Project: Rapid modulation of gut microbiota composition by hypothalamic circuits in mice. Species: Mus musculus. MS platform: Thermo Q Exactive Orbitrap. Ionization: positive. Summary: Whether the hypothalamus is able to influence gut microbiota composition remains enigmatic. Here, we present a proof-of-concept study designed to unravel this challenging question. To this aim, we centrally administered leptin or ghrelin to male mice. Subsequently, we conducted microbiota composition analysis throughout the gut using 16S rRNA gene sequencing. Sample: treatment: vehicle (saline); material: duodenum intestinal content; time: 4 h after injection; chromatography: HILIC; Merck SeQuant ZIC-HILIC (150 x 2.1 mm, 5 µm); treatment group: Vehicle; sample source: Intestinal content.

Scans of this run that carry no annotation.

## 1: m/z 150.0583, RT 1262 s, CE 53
56.0499 | 1.000
61.0111 | 0.660
133.0321 | 0.356
104.0532 | 0.302

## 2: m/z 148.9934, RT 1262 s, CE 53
92.0021 | 1.000
91.6500 | 0.645
63.6533 | 0.615
64.4388 | 0.615
68.5609 | 0.608
54.2021 | 0.561
52.8853 | 0.553

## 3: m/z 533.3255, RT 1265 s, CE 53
92.0007 | 1.000
479.3689 | 0.253
146.0978 | 0.253

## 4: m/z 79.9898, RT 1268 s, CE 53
60.7098 | 1.000
54.4326 | 0.928

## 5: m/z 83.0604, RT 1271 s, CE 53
83.0602 | 1.000
60.9925 | 0.130

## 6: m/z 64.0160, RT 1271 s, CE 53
64.0184 | 1.000
60.1824 | 0.642
57.3021 | 0.601

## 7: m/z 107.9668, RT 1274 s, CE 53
62.9998 | 1.000
93.5038 | 0.267
59.8681 | 0.229
76.2871 | 0.219
75.3372 | 0.217

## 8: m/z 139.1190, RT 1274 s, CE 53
92.1102 | 1.000
92.0052 | 0.272
92.0001 | 0.264
74.0865 | 0.163
130.1194 | 0.158
102.9611 | 0.135
50.0616 | 0.131
70.9667 | 0.124

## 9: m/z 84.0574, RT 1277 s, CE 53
56.0498 | 1.000
65.5607 | 0.368
59.2980 | 0.296
75.1230 | 0.295

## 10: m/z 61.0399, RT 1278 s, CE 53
61.0399 | 1.000
53.7862 | 0.066
56.0769 | 0.066

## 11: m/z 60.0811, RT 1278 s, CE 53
60.0811 | 1.000
60.0448 | 0.049
60.0561 | 0.009

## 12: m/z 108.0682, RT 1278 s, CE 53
62.9998 | 1.000
87.0946 | 0.292
70.8851 | 0.280
89.8938 | 0.275
64.0845 | 0.257
50.9166 | 0.226
